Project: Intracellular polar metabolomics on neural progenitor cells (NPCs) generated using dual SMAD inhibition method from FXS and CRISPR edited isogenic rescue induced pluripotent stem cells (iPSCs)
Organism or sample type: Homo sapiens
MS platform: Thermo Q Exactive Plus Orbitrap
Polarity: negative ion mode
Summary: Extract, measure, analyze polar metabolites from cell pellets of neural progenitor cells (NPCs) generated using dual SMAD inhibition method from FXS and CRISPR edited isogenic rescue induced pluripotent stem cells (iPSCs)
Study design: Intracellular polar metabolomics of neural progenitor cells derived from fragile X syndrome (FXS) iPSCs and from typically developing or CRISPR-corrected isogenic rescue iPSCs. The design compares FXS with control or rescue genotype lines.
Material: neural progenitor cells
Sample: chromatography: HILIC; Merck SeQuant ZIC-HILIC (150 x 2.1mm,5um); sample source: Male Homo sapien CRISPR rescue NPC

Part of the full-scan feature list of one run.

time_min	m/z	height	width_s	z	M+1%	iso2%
7.32	226.984	8.6e4	3	-	-	-
7.32	272.944	5.3e5	10	1	10	-
7.34	170.832	2.6e5	13	-	-	-
7.34	137.035	2.3e5	26	-	-	-
7.34	218.033	1.2e5	13	-	-	-
7.34	252.884	3.6e5	9	-	-	-
7.36	199.804	7.7e5	10	-	-	-
7.36	80.964	7.1e5	44	-	-	-
7.36	254.882	3.9e5	10	-	-	-
7.36	136.862	3.4e5	21	-	-	-
7.36	169.833	3.0e5	13	-	-	-
7.36	167.834	2.4e5	23	-	-	-
7.36	330.862	1.6e5	9	1	14	106
7.36	172.829	1.4e5	11	-	-	-
7.36	303.002	1.2e5	9	-	-	-
7.36	257.939	1.2e5	10	-	-	-
7.36	253.086	1.1e5	10	-	-	-
7.36	94.992	1.0e5	24	-	-	-
7.36	135.066	8.7e4	7	-	-	-
7.39	134.864	8.0e5	19	-	-	-
7.39	71.012	8.0e5	94	-	-	-
7.39	128.891	7.0e5	4	-	-	-
7.39	134.894	6.2e5	29	-	-	-
7.39	163.024	3.1e5	11	-	-	-
7.39	305.045	2.8e5	7	-	-	-
7.39	293.176	2.8e5	15	-	-	-
7.39	191.056	2.2e5	11	-	-	-
7.39	136.890	2.1e5	26	-	-	-
7.39	171.831	1.9e5	10	-	-	-
7.39	168.835	1.8e5	13	-	-	-
7.39	325.095	1.8e5	7	-	-	-
7.39	283.030	1.7e5	7	-	-	-
7.39	209.989	1.4e5	19	-	-	-
7.39	328.169	1.3e5	9	1	20	43
7.39	130.013	1.1e5	7	-	-	-
7.39	369.121	1.0e5	6	-	-	-
7.39	196.062	9.9e4	13	-	-	-
7.39	130.035	8.8e4	9	-	-	-
7.39	144.029	8.5e4	9	-	-	-
7.39	262.996	5.1e5	7	-	-	-
